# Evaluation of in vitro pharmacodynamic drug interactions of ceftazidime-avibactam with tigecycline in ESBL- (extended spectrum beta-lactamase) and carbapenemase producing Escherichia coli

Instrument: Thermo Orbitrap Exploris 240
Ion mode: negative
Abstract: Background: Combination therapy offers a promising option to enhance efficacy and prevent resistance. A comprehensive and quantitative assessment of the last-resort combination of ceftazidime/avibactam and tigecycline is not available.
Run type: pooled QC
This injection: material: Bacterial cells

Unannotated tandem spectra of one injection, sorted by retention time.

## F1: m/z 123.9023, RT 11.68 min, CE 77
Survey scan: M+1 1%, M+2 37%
71.9681 1
94.0300 1
123.9023 100

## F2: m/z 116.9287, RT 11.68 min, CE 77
71.0495 1
73.0297 8
99.9260 35
116.9287 100

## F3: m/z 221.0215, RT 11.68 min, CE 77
61.9887 43
91.0506 43
123.9024 25
131.9745 9
136.0440 100

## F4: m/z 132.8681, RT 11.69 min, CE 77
46.9683 1
97.9315 2
115.0045 1
132.8681 100

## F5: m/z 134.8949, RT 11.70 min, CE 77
90.0473 2
91.0509 1
99.9259 11
118.0142 1
134.8949 100

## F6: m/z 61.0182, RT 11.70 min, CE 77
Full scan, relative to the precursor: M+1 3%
61.0182 100

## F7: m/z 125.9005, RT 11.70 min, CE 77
40.1186 1
52.4884 1
61.8775 1
104.9769 1
125.9000 100

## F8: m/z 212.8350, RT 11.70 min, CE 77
64.0206 7
74.9107 8
98.8729 7
114.9364 100
123.9026 28
212.8364 10

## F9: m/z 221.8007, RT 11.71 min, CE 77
123.9023 100
221.8019 10

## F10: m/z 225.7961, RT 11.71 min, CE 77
60.9478 3
123.9022 30
125.9000 100
127.8978 27
148.1563 3
182.1392 3
225.7961 17

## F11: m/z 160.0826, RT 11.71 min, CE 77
98.0629 59
115.0897 21
118.8547 13
143.0567 37
160.0827 100

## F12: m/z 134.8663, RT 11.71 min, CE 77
90.0475 3
99.9260 29
118.0150 1
134.8658 100

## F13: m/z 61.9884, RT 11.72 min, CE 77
45.9936 7
61.9885 100

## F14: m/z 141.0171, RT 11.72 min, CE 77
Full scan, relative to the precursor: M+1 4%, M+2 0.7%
59.0140 100

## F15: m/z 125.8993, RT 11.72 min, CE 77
47.8850 1
61.2942 1
82.8317 1
99.4547 1
109.9785 1
125.9001 100

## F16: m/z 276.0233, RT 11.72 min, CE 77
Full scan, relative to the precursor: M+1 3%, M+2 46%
52.0792 20
91.0631 20
98.0627 22
111.9494 20
168.9935 100
171.0089 73
185.0252 29
196.9985 37
226.9984 25
229.0154 38

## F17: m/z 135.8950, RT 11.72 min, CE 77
74.0240 16
91.0506 100
118.0333 6
119.0173 25
135.8951 18

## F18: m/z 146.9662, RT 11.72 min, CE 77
45.9935 8
57.9758 6
61.9885 100
75.8894 4
103.0598 5
125.0927 4

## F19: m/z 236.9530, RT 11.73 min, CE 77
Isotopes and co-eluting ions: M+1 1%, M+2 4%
59.0138 5
76.9703 3
99.9260 33
100.9341 5
116.9287 100

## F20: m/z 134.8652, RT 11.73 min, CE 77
90.0475 2
99.9260 20
118.0141 1
134.8658 100

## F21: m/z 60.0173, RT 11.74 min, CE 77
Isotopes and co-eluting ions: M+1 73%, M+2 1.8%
60.0173 100

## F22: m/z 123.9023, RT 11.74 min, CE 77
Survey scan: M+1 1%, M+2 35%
41.1934 1
59.0717 1
123.9023 100

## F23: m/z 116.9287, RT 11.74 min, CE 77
59.0139 1
73.0297 9
99.9260 35
116.9287 100

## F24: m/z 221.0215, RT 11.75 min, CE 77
61.9885 35
66.0295 11
91.0505 22
91.9654 10
94.9150 11
123.9028 38
136.0443 100
137.1515 11

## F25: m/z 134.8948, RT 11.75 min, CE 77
90.0473 1
99.9260 11
130.8798 1
134.8949 100

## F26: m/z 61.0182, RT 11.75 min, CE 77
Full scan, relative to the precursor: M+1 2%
61.0182 100

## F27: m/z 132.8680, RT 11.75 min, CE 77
55.0306 1
78.9627 1
103.0316 1
132.8681 100

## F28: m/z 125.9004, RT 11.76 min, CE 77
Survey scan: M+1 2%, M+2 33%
48.0919 1
56.0678 1
57.4230 1
64.7466 1
65.3150 1
125.9000 100

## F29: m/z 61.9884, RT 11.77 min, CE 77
45.9935 7
61.9885 100

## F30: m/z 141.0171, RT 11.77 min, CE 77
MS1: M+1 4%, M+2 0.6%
59.0140 100

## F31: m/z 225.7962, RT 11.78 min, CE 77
80.1044 4
84.0491 4
123.9023 28
125.9001 100
127.8975 21
147.8996 3
225.7967 23

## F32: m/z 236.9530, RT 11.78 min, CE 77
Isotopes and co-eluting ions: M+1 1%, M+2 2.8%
76.9699 3
99.9260 33
100.9341 4
114.9364 3
116.9287 100
162.9151 4
178.9112 3

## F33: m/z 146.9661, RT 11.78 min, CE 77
45.9936 4
61.9885 100

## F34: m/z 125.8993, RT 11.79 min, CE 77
70.8329 1
82.6256 1
86.9113 1
113.0794 1
125.9000 100

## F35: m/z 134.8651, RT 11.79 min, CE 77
82.0709 1
90.0470 1
99.9260 16
107.0500 1
134.8658 100

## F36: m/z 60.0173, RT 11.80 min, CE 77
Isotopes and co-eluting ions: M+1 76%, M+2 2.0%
60.0173 100

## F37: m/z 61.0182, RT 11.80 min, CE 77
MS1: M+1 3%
61.0182 100

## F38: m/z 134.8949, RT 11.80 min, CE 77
90.0475 2
99.9260 10
105.0443 1
134.8949 100

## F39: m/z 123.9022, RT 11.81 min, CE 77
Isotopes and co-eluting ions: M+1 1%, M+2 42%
44.0467 1
123.9023 100

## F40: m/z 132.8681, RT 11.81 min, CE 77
132.8682 100
132.9001 7
